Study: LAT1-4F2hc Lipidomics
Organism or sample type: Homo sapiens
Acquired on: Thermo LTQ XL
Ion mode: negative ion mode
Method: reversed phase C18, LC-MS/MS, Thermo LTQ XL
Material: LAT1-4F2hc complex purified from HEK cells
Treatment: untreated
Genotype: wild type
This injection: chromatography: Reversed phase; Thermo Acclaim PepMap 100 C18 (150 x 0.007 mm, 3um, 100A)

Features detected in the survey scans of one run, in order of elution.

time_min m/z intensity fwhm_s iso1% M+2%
2.15 409.104 1.7e5 14 24 -
3.13 1163.575 1.1e5 15 67 20
7.07 851.457 2.2e5 32 91 -
7.07 1693.430 1.1e5 24 34 -
7.07 1042.517 7.8e4 29 - -
7.07 1693.095 7.6e4 24 80 -
7.07 1693.761 7.6e4 24 - -
7.07 1477.777 6.9e4 24 - -
7.07 968.498 6.6e4 37 - -
7.52 444.670 2.6e5 111 - -
7.52 442.673 2.3e5 102 - -
7.52 502.628 2.1e5 111 8 69
7.52 446.667 1.5e5 111 - -
7.52 500.631 1.5e5 120 11 -
7.52 794.416 1.2e5 111 - -
7.52 796.414 1.1e5 111 - -
7.52 618.545 7.7e4 111 29 96
7.52 440.676 6.6e4 149 - -
7.52 506.622 6.3e4 120 - -
7.52 893.507 5.4e4 120 - -
7.52 678.500 5.1e4 53 21 -
8.54 798.410 5.8e4 120 - -
10.19 1375.421 1.5e5 175 68 49
10.19 1433.382 9.7e4 93 73 82
10.19 1491.340 7.9e4 85 67 90
10.19 1373.423 7.8e4 175 - -
10.62 531.291 9.3e4 45 - -
10.78 1292.627 1.8e5 44 67 28
10.78 650.344 1.5e5 53 25 -
10.78 1344.604 8.5e4 53 69 -
10.93 1198.553 1.1e6 55 - -
11.09 1197.558 6.1e5 64 - -
11.09 1317.461 3.5e5 168 61 36
11.09 1226.561 3.4e5 81 72 27
11.09 1236.171 3.0e5 90 83 18
11.09 1315.461 2.8e5 168 76 -
11.09 545.267 1.3e5 82 26 32
11.09 1239.261 1.2e5 82 - -
11.09 1235.072 1.2e5 64 76 -
11.09 1159.772 1.2e5 107 40 -
11.09 1167.405 1.1e5 107 53 -
11.09 1243.567 1.1e5 159 - -
11.09 1235.026 1.0e5 45 - -
11.09 1195.568 7.4e4 45 - -
11.09 1258.578 7.0e4 82 46 63
11.09 1374.425 6.5e4 148 - -
11.09 1256.431 6.4e4 45 - -
11.09 1279.484 6.1e4 168 - -
11.09 1243.517 6.0e4 142 - -
11.09 1201.462 5.8e4 89 - -
11.09 1199.426 5.1e4 133 - -
11.23 1200.553 1.9e7 134 76 -
11.23 1257.505 1.9e6 176 60 71
11.23 982.870 4.2e5 45 179 -
11.23 1323.550 3.9e5 134 75 36
11.23 1236.117 3.1e5 90 25 -
11.23 1162.670 2.5e5 90 65 -
11.23 1166.496 2.4e5 98 37 -
11.23 1456.817 2.2e5 55 182 -
11.23 1166.541 1.3e5 134 - -
11.23 1196.564 1.2e5 82 - -
11.23 1235.129 1.1e5 107 - -
11.23 1161.722 1.0e5 82 - -
11.23 1281.025 8.4e4 132 - -
11.23 1196.466 8.4e4 98 - -
11.23 1240.309 7.5e4 82 - -
11.23 1870.775 7.5e4 140 70 -
11.23 1871.273 7.1e4 150 80 -
11.23 1111.928 6.8e4 150 - -
11.23 1236.223 6.7e4 116 - -
11.23 1198.457 6.6e4 150 - -
11.23 1235.178 5.6e4 82 - -
11.23 1220.822 5.6e4 72 - -
11.37 1162.624 8.6e5 125 - -
11.37 1237.217 7.4e5 125 29 4
11.37 970.878 2.5e5 55 141 -
11.37 1201.649 2.3e5 140 - -
11.37 1131.076 2.1e5 125 56 -
11.37 1198.605 1.9e5 125 - -
11.37 1204.609 1.5e5 115 - -
11.37 1202.501 1.4e5 142 - -
11.37 1841.797 1.2e5 131 65 -
11.37 1132.036 1.2e5 116 - -
11.37 1271.536 1.1e5 168 - -
11.37 1199.446 1.1e5 140 - -
11.37 1328.490 1.1e5 168 40 -
11.37 1279.926 9.6e4 124 - -
11.37 1167.450 9.4e4 116 - -
11.37 1852.288 7.8e4 140 85 -
11.37 1126.517 7.6e4 125 - -
11.37 1277.835 7.2e4 64 - -
11.37 1158.825 7.1e4 116 - -
11.37 1132.948 7.1e4 116 - -
11.37 1276.730 6.8e4 107 - -
11.37 1840.295 6.8e4 115 160 -
11.37 1166.401 6.7e4 116 - -
11.37 1064.113 6.5e4 89 - -
11.37 1167.357 6.0e4 107 109 -
11.37 1297.955 5.9e4 167 - -
11.37 1096.302 5.6e4 45 - -
11.37 1195.474 5.3e4 73 - -
11.37 1274.549 5.2e4 73 - -
11.53 1164.536 8.0e5 134 - -
11.53 1197.505 3.3e5 116 - -
11.53 1199.477 1.4e5 90 - -
11.53 1811.820 8.5e4 123 - -
11.53 1274.384 8.4e4 71 - -
11.53 1319.283 8.3e4 116 - -
11.53 1168.588 7.6e4 131 - -
11.53 1239.415 7.4e4 123 - -
11.53 1844.790 7.4e4 131 - -
11.53 1238.363 7.1e4 62 - -
11.53 1218.915 6.6e4 158 - -
11.53 1280.485 6.5e4 149 69 -
11.53 1274.441 6.5e4 116 - -
11.53 1318.133 5.7e4 98 - -
11.69 1199.551 3.3e7 134 - -
11.69 1238.268 6.9e5 125 - -
11.69 1165.489 6.2e5 134 - -
11.69 1161.675 6.1e5 134 - -
11.69 1130.117 3.1e5 107 - -
11.69 1325.491 2.5e5 168 - -
11.69 1197.463 2.0e5 116 - -
11.69 1279.982 1.5e5 97 - -
11.69 1242.465 1.4e5 142 - -
11.69 509.290 1.2e5 80 - -
11.69 1125.563 1.1e5 97 - -
11.69 1338.521 8.9e4 168 - -
11.69 1277.676 8.6e4 115 - -
11.69 1851.784 8.0e4 79 99 62
11.69 1814.814 7.1e4 106 - -
11.69 1862.776 6.5e4 140 115 -
11.69 1308.473 6.5e4 159 - -
11.69 1099.037 6.2e4 116 - -
11.69 1224.524 6.2e4 195 - -
11.69 1128.383 6.1e4 114 - -
11.69 1826.303 6.0e4 140 - -
11.69 1228.484 5.7e4 142 - -
11.69 1168.503 5.4e4 124 67 -
11.69 1385.447 5.4e4 185 - -
11.84 1202.550 6.9e6 142 35 7
11.84 1166.583 2.2e6 123 - -
11.84 1267.534 1.5e6 168 - -
11.84 1201.583 1.3e6 80 - -
11.84 1239.312 5.2e5 124 - -
11.84 1131.120 3.9e5 131 - -
11.84 1241.413 2.3e5 142 - -
11.84 1128.336 2.3e5 122 - -
11.84 627.287 2.0e5 106 65 -
11.84 1196.511 2.0e5 97 - -
11.84 1276.633 1.8e5 106 - -
11.84 1163.490 1.7e5 72 - -
11.84 622.273 1.6e5 88 - -
11.84 1203.606 1.6e5 131 - -
11.84 1131.028 1.5e5 107 - -
11.84 1130.203 1.5e5 140 - -
11.84 1275.534 1.5e5 97 - -
11.84 1277.786 1.4e5 88 - -
11.84 1815.814 1.4e5 105 82 -
11.84 1278.830 1.4e5 124 - -
11.84 1131.990 1.3e5 97 - -
11.84 1278.882 1.3e5 107 - -
11.84 1129.291 1.3e5 122 - -
11.84 1096.414 9.7e4 124 - -
11.84 1275.480 9.7e4 116 - -
11.84 1098.203 9.2e4 106 - -
11.84 1834.801 9.1e4 122 65 -
11.84 1164.678 8.9e4 124 - -
11.84 1133.040 8.1e4 122 - -
11.84 1239.572 8.0e4 97 - -
11.84 1280.049 7.7e4 71 - -
11.84 1164.439 7.6e4 71 - -
11.84 1098.121 7.5e4 107 - -
11.84 1200.459 7.3e4 107 - -
11.84 1835.298 7.0e4 123 66 -
11.84 1160.638 6.8e4 89 - -
11.84 1843.791 6.5e4 89 120 -
11.84 1824.810 6.0e4 114 - -
11.84 1158.774 5.9e4 98 - -
11.84 1315.657 5.9e4 107 - -
11.84 1162.718 5.5e4 132 94 -
11.84 1263.506 5.2e4 168 - -
11.84 1129.115 5.1e4 61 - -
12.00 1163.622 2.0e6 70 - -
12.00 1130.161 8.1e5 114 - -
12.00 1240.362 3.7e5 132 - -
12.00 1129.247 3.6e5 123 - -
12.00 1164.485 2.7e5 97 - -
12.00 1239.369 2.3e5 97 - -
12.00 1098.161 1.5e5 97 - -
12.00 1095.500 1.4e5 97 - -
12.00 1277.727 1.3e5 115 - -
12.00 1162.536 1.3e5 97 - -
12.00 1824.311 1.1e5 106 - -
12.00 1281.082 1.1e5 97 - -
12.00 1840.797 1.0e5 107 - -
12.00 1203.501 9.5e4 134 - -
12.00 1822.309 8.6e4 123 156 -
12.00 1845.790 7.4e4 122 - -
12.00 1094.587 7.4e4 89 - -
12.00 1278.934 7.3e4 88 - -
12.00 1281.142 6.4e4 71 59 -
12.00 1316.805 5.7e4 88 - -
12.00 1869.774 5.6e4 115 156 -
12.00 1166.633 5.4e4 62 - -
12.13 1201.606 4.6e5 59 - -
12.13 1161.622 3.7e5 106 - -
12.13 1238.318 3.0e5 89 - -
12.13 1097.245 1.9e5 97 - -
12.13 1240.417 1.7e5 97 - -
12.13 1202.648 1.5e5 106 63 -
12.13 1785.831 1.1e5 97 192 -
12.13 1095.449 1.1e5 89 - -
12.13 1129.155 9.4e4 88 - -
12.13 1130.072 8.6e4 80 - -
12.13 1803.821 7.9e4 106 209 -
12.13 1244.571 7.9e4 159 94 44
12.13 1282.182 7.4e4 80 - -
12.13 1063.986 7.3e4 89 - -
12.13 1320.499 7.3e4 71 - -
12.13 1197.426 7.2e4 79 - -
12.13 1797.321 6.9e4 80 117 -
12.13 485.063 6.9e4 134 - -
12.13 1124.657 6.8e4 62 - -
12.13 1099.078 6.6e4 124 - -
12.13 1767.841 6.5e4 52 162 -
12.13 1319.113 6.2e4 62 - -
12.13 1236.059 6.0e4 95 - -
12.13 1097.198 5.3e4 53 - -
12.13 1064.071 5.1e4 62 - -
12.13 1064.818 5.1e4 62 - -
12.26 1163.579 4.1e7 114 55 19
12.26 1198.502 1.0e6 114 41 30
12.26 1129.201 9.0e5 114 - -
12.26 1128.287 4.4e5 123 - -
12.26 1167.586 4.3e5 123 - -
12.26 1128.242 3.0e5 89 - -
12.26 1160.677 2.5e5 89 - -
12.26 1127.333 2.2e5 106 - -
12.26 1096.368 2.2e5 106 - -
12.26 1166.443 2.0e5 123 - -
12.26 1160.724 1.9e5 123 - -
12.26 1097.285 1.7e5 106 - -
12.26 1815.312 1.2e5 122 123 69
12.26 1823.809 1.1e5 123 - -
12.26 1094.537 1.1e5 97 60 -
12.26 1167.543 1.1e5 123 52 -
12.26 1165.442 1.0e5 97 - -
12.26 1094.624 1.0e5 106 - -
12.26 622.774 9.6e4 107 - -
12.26 1812.818 9.2e4 115 55 -
12.26 1833.298 8.8e4 122 131 -
12.26 1774.841 7.6e4 89 229 -
12.26 1096.324 6.9e4 70 73 -
12.26 1063.153 6.7e4 89 - -
12.26 1063.109 6.6e4 61 - -
12.26 1278.993 6.5e4 97 - -
12.26 1062.277 6.0e4 62 60 -
12.26 1811.324 5.9e4 97 151 -
12.26 1199.399 5.8e4 80 - -
12.26 1159.732 5.8e4 71 - -
12.26 1065.783 5.7e4 43 - -
12.26 1195.519 5.1e4 71 - -
12.41 1202.699 1.1e5 106 47 -
12.41 1241.468 9.7e4 106 - -
12.41 1237.273 8.5e4 71 - -
12.41 1242.519 8.5e4 89 - -
12.41 1093.623 7.3e4 89 - -
12.41 1845.291 6.8e4 150 85 -
12.41 1093.713 6.2e4 61 - -
12.41 1825.800 5.8e4 89 136 -
12.41 1130.984 5.5e4 80 - -
12.41 1240.513 5.4e4 61 82 -
12.56 1277.561 1.0e6 123 63 22
12.56 1162.577 9.6e5 87 - -
12.56 1202.603 3.2e5 114 - -
12.56 1127.378 2.8e5 105 - -
12.56 1221.525 2.4e5 186 62 38
12.56 1161.582 1.9e5 105 - -
12.56 1367.531 1.4e5 166 68 28
12.56 1163.491 1.4e5 51 - -
12.56 1834.298 1.2e5 123 - -
12.56 1163.681 1.1e5 79 - -
12.56 1196.414 1.0e5 106 - -
12.56 1126.432 8.4e4 70 108 -
12.56 1827.303 8.3e4 122 - -
12.56 1094.492 7.5e4 70 - -
12.56 1769.347 6.9e4 104 - -
12.56 1756.854 6.3e4 87 163 -
12.56 1093.758 5.4e4 70 - -
12.56 1096.279 5.2e4 78 - -
12.71 1231.555 1.5e6 142 52 22
12.71 1268.536 8.9e5 168 64 34
12.71 1037.498 7.6e5 159 54 27
12.71 1345.549 5.3e5 150 69 27
12.71 1207.593 2.1e5 104 58 21
12.71 1299.543 1.8e5 157 67 33
12.71 1126.471 1.1e5 140 - -
12.71 1127.291 7.9e4 70 - -
12.71 1293.524 7.5e4 123 59 -
12.71 1403.507 7.2e4 149 65 -
12.71 1393.477 6.9e4 159 87 94
12.71 1230.465 5.6e4 77 - -
12.71 1232.649 5.5e4 43 - -
12.71 1198.785 5.3e4 167 - -
12.71 1329.485 5.1e4 168 - -
12.85 1335.520 4.7e5 168 58 37
12.85 1047.527 4.2e5 104 53 18
12.85 1001.521 2.1e5 86 52 -
12.85 1289.513 1.7e5 168 73 42
12.85 1357.501 1.7e5 88 58 40
12.85 884.813 1.4e5 52 48 23
12.85 886.143 1.4e5 52 52 -
12.85 1596.668 1.1e5 43 - -
12.85 874.796 1.1e5 52 53 -
12.85 1654.724 1.0e5 52 - -
12.85 876.104 1.0e5 52 55 -
12.85 1598.280 1.0e5 43 - -
12.85 898.855 9.2e4 61 - -
12.85 1623.089 8.8e4 43 - -
12.85 1621.439 8.2e4 43 - -
12.85 1115.515 8.0e4 79 76 -
12.85 1594.242 6.3e4 34 - -
12.85 1595.852 6.2e4 52 - -
12.85 1256.383 5.8e4 86 - -
12.85 781.394 5.7e4 70 - -
12.85 1095.408 5.7e4 106 - -
12.85 1266.395 5.3e4 95 - -
12.85 1079.793 5.2e4 34 - -
12.99 1326.494 1.8e5 168 110 -
12.99 909.288 1.3e5 52 - -
12.99 862.589 1.1e5 61 - -
12.99 852.948 8.5e4 70 - -
12.99 1680.862 7.0e4 70 - -
12.99 909.950 6.9e4 52 - -
12.99 1599.890 6.5e4 43 - -
12.99 861.980 6.4e4 43 - -
12.99 910.331 6.4e4 43 - -
12.99 861.373 6.4e4 43 - -
12.99 1258.632 6.3e4 105 - -
12.99 1656.344 6.3e4 43 - -
12.99 898.176 6.3e4 34 - -
12.99 1657.960 5.8e4 43 - -
12.99 863.554 5.7e4 52 - -
12.99 1652.165 5.6e4 34 - -
12.99 1682.601 5.2e4 34 - -
12.99 1199.475 5.1e4 43 - -
12.99 1624.734 5.1e4 52 - -
12.99 902.464 5.1e4 78 - -
12.99 910.608 5.1e4 43 - -
13.12 999.452 6.3e5 61 53 16
13.12 773.380 4.2e5 123 41 23
13.12 1205.616 1.9e5 88 59 -
13.12 1182.543 1.0e5 147 - -
13.12 1656.418 9.1e4 43 - -
13.12 908.597 9.0e4 43 - -
13.12 1241.596 8.4e4 150 60 -
13.12 863.230 7.6e4 44 - -
13.12 1347.470 7.2e4 195 59 82
13.12 884.843 6.8e4 52 - -
13.12 886.113 6.3e4 34 - -
13.12 853.576 5.1e4 53 80 -
13.27 783.410 6.5e5 87 35 9
13.27 737.404 1.2e5 95 - -
13.27 1223.530 8.1e4 61 - -
13.27 841.451 5.7e4 71 - -
13.58 851.397 8.6e4 78 37 -
13.58 1273.604 5.1e4 103 - -
13.73 409.104 2.2e5 34 20 -
14.00 1235.628 1.0e5 120 68 26
14.00 1183.539 5.7e4 154 63 -
14.00 1275.659 5.5e4 147 - -
14.14 1145.566 3.5e5 129 57 19
14.14 1181.539 1.8e5 138 - -
14.30 991.364 9.6e4 135 48 103
14.30 1271.606 5.9e4 163 59 -
14.43 1011.421 4.3e5 93 48 26
14.43 933.406 4.0e5 119 44 56
14.43 1001.393 1.9e5 119 46 53
14.43 1069.379 8.1e4 93 57 64
14.43 975.443 6.9e4 83 43 -
14.43 1137.368 6.1e4 111 50 57
14.43 1089.437 5.5e4 83 50 -
14.57 885.478 1.0e7 127 45 14
14.57 953.465 3.3e6 110 54 16
14.57 839.474 2.6e6 127 55 13
14.57 943.436 1.1e6 110 49 26
14.57 1679.949 6.0e5 49 94 50
14.57 839.449 5.8e5 93 35 -
14.57 1021.450 5.6e5 83 48 13
14.57 1346.799 5.1e5 32 185 -
14.57 886.504 3.6e5 42 - -
14.57 1715.928 2.4e5 58 119 84
14.57 1747.937 2.1e5 58 98 55
14.57 1043.431 1.7e5 92 48 13
14.57 1737.907 1.4e5 58 102 79
14.57 897.861 1.0e5 32 88 -
14.57 1375.778 1.0e5 42 185 -
14.57 1079.408 1.0e5 102 46 26
14.57 929.502 9.7e4 127 45 -
